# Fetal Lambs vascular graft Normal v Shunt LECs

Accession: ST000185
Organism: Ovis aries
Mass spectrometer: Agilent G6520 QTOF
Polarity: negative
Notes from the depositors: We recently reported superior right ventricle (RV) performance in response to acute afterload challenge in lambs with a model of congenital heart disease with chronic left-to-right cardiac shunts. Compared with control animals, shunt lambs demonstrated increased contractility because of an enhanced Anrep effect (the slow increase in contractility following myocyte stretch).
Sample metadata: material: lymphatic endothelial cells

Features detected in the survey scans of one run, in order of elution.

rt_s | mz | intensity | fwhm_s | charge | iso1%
1942 | 1042.032 | 8.8e2 | 157 | - | -
1943 | 218.925 | 1.1e3 | 33 | - | -
1944 | 249.974 | 9.0e2 | 18 | - | -
1944 | 137.037 | 8.5e2 | 9 | - | -
1944 | 181.000 | 8.3e2 | 13 | - | -
1945 | 194.885 | 1.6e3 | 9 | - | -
1945 | 336.897 | 1.5e3 | 67 | - | -
1945 | 170.833 | 1.2e3 | 28 | - | -
1945 | 220.924 | 9.4e2 | 6 | - | -
1945 | 202.031 | 9.0e2 | 5 | - | -
1945 | 354.851 | 8.5e2 | 13 | - | -
1945 | 174.957 | 7.8e2 | 18 | - | -
1945 | 351.231 | 7.8e2 | 37 | - | -
1945 | 422.850 | 7.7e2 | 10 | - | -
1946 | 222.025 | 8.4e2 | 17 | - | -
1947 | 445.185 | 1.0e3 | 10 | - | -
1948 | 396.218 | 8.7e2 | 155 | - | -
1949 | 135.971 | 1.4e3 | 112 | - | -
1949 | 247.055 | 1.1e3 | 19 | - | -
1949 | 186.969 | 8.3e2 | 29 | - | -
1949 | 482.943 | 7.9e2 | 6 | - | -
1950 | 352.855 | 9.5e2 | 28 | - | -
1950 | 470.876 | 8.5e2 | 11 | - | -
1951 | 286.910 | 1.2e3 | 20 | - | -
1951 | 984.999 | 1.0e3 | 12 | - | -
1951 | 161.002 | 9.9e2 | 21 | - | -
1953 | 882.997 | 1.2e3 | 57 | - | -
1954 | 252.902 | 1.3e3 | 32 | - | -
1954 | 196.878 | 1.2e3 | 23 | - | -
1954 | 223.020 | 9.1e2 | 11 | - | -
1954 | 429.239 | 8.4e2 | 5 | - | -
1955 | 436.864 | 1.3e3 | 20 | - | -
1956 | 210.929 | 9.8e2 | 7 | - | -
1956 | 361.011 | 8.9e2 | 11 | - | -
1957 | 445.188 | 1.1e3 | 12 | - | -
1957 | 172.830 | 9.9e2 | 52 | - | -
1957 | 155.947 | 8.7e2 | 42 | - | -
1957 | 202.029 | 8.5e2 | 12 | - | -
1957 | 342.964 | 8.5e2 | 9 | - | -
1957 | 321.214 | 8.4e2 | 27 | - | -
